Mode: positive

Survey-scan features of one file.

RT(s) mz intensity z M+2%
955 568.578 5.8e1 - -
955 610.626 3.8e1 - -
955 182.194 2.9e1 - -
955 537.527 2.5e1 - -
955 716.708 2.0e1 - -
955 487.362 1.7e1 - -
956 551.539 3.1e1 - -
956 575.536 2.6e1 - -
956 100.013 2.6e1 - -
956 484.493 2.3e1 - -
956 525.515 2.0e1 - -
956 751.528 1.6e1 - -
956 578.565 6.9e1 - -
956 243.892 3.9e1 - -
956 560.527 3.6e1 - -
956 482.453 2.3e1 - -
956 339.352 2.3e1 - -
956 657.628 1.7e1 - -
957 808.568 5.9e1 1 -
957 678.705 2.6e1 - -
957 546.506 2.5e1 - -
957 603.582 2.2e1 - -
957 158.970 1.9e1 - -
957 638.659 3.8e1 - -
957 684.633 2.4e1 - -
957 651.661 2.1e1 - -
957 545.488 1.7e1 - -
958 604.588 5.9e1 1 -
958 562.538 5.0e1 - -
958 624.640 3.7e1 - -
958 676.667 2.7e1 - -
958 523.499 2.5e1 - -
958 531.397 2.0e1 - -
958 385.312 1.7e1 - -
958 533.488 1.5e1 - -
958 815.526 4.4e1 - -
958 223.992 3.2e1 - -
958 581.589 2.9e1 - -
958 603.562 2.5e1 - -
958 511.508 2.2e1 - -
958 217.110 2.1e1 - -
958 755.500 2.1e1 - -
959 534.501 3.4e1 - -
959 586.539 3.0e1 - -
959 445.330 2.1e1 - -
959 665.692 1.9e1 - -
959 544.477 1.7e1 - -
959 184.992 6.8e1 - -
959 649.426 4.0e1 - -
959 512.525 3.7e1 1 -
959 658.643 3.3e1 - -
959 383.259 3.1e1 - -
959 642.597 2.7e1 - -
959 637.655 2.5e1 - -
959 597.627 2.2e1 - -
960 615.414 6.4e1 - -
960 554.564 4.8e1 - -
960 317.213 3.4e1 - -
960 674.454 3.0e1 - -
960 605.581 2.9e1 - -
960 634.428 2.7e1 - -
960 656.603 2.5e1 1 -
960 626.649 2.3e1 - -
960 467.279 2.2e1 - -
960 569.388 2.2e1 - -
960 672.646 2.1e1 - -
960 165.991 2.0e1 - -
960 580.587 6.4e1 - -
960 616.591 3.6e1 - -
960 451.279 3.5e1 - -
960 181.124 3.3e1 - -
960 938.616 3.1e1 - -
960 555.576 2.6e1 - -
960 589.550 2.5e1 - -
960 559.508 2.3e1 - -
960 933.668 1.9e1 - -
960 672.427 1.9e1 - -
961 681.364 6.0e1 - -
961 568.584 5.8e1 - -
961 250.183 5.7e1 - -
961 674.662 3.4e1 - -
961 660.652 3.1e1 - -
961 614.568 2.9e1 - -
961 572.529 2.6e1 - -
961 625.653 2.2e1 - -
961 443.345 2.0e1 - -
961 495.481 1.8e1 - -
961 622.629 5.3e1 - -
961 228.199 4.5e1 - -
961 646.639 3.7e1 - -
961 551.540 3.2e1 - -
961 186.984 3.1e1 - -
961 508.493 2.8e1 - -
961 103.958 1.8e1 - -
962 275.279 3.9e1 - -
962 574.543 3.8e1 - -
962 666.676 2.4e1 - -
962 509.494 1.7e1 - -
962 643.608 1.7e1 - -
962 410.240 5.5e1 - -
962 582.600 5.0e1 - -
962 140.999 4.3e1 - -
962 525.529 3.5e1 - -
962 621.628 2.9e1 - -
962 200.168 2.8e1 - -
962 603.581 2.3e1 - -
962 677.689 2.2e1 - -
962 142.994 2.1e1 - -
962 391.283 2.0e1 - -
962 601.581 1.9e1 - -
963 634.629 5.6e1 - -
963 648.642 4.1e1 1 -
963 644.615 3.7e1 1 -
963 932.639 3.3e1 - -
963 756.583 2.9e1 - -
963 182.198 2.8e1 - -
963 612.542 2.5e1 - -
963 647.648 2.1e1 - -
963 470.478 1.8e1 - -
963 628.593 4.3e1 - -
963 146.985 3.9e1 - -
963 537.515 3.4e1 - -
963 581.584 3.1e1 - -
963 532.485 3.1e1 - -
963 678.696 2.8e1 - -
963 112.519 2.6e1 - -
963 623.627 2.6e1 - -
963 663.662 2.2e1 - -
963 547.503 2.2e1 - -
964 901.561 6.9e1 1 -
964 182.972 6.1e1 - -
964 630.601 4.4e1 - -
964 610.636 3.7e1 - -
964 600.568 2.3e1 - -
964 693.722 1.7e1 - -
964 443.335 1.7e1 - -
965 652.685 2.9e1 - -
965 563.534 2.4e1 - -
965 498.511 2.3e1 - -
965 541.564 1.7e1 - -
965 811.510 7.5e1 - -
965 632.612 4.9e1 - -
965 804.539 4.6e1 - -
965 574.538 4.4e1 - -
965 614.574 2.6e1 - -
965 558.513 2.4e1 - -
966 550.534 5.8e1 - -
966 636.650 4.3e1 - -
966 539.537 3.5e1 - -
966 812.502 3.1e1 - -
966 560.534 2.8e1 - -
966 520.486 2.7e1 - -
966 399.325 2.5e1 - -
966 158.965 1.8e1 - -
966 665.679 1.7e1 - -
966 594.605 6.0e1 - -
966 602.568 4.2e1 - -
966 548.516 3.7e1 - -
966 577.557 2.8e1 - -
966 523.507 2.5e1 - -
966 519.463 1.8e1 - -
966 617.585 1.8e1 - -
966 651.437 1.6e1 - -
967 562.544 4.8e1 - -
967 644.612 3.3e1 - -
967 508.490 3.3e1 - -
967 782.569 3.3e1 - -
967 631.609 2.4e1 - -
967 584.501 2.4e1 - -
967 521.482 2.2e1 - -
967 551.549 2.1e1 - -
967 580.583 6.8e1 - -
967 601.430 4.9e1 - -
967 591.565 4.3e1 - -
967 524.523 4.2e1 - -
967 938.583 3.1e1 - -
967 537.528 2.5e1 - -
967 704.685 2.1e1 - -
967 341.276 1.7e1 - -
968 617.426 4.5e1 - -
968 574.528 3.3e1 - -
968 690.694 2.2e1 - -
968 587.539 2.2e1 - -
968 660.469 1.6e1 - -
968 576.556 5.0e1 - -
968 546.504 2.7e1 - -
968 339.347 2.2e1 - -
968 572.533 1.8e1 - -
968 528.542 1.7e1 - -
969 564.559 5.9e1 - -
969 634.629 5.2e1 - -
969 646.630 4.0e1 - -
969 658.624 3.0e1 - -
969 596.610 4.8e1 - -
969 554.568 4.4e1 - -
969 223.993 4.3e1 - -
969 616.589 4.1e1 - -
969 781.568 3.6e1 - -
969 146.983 3.4e1 - -
969 510.498 3.3e1 - -
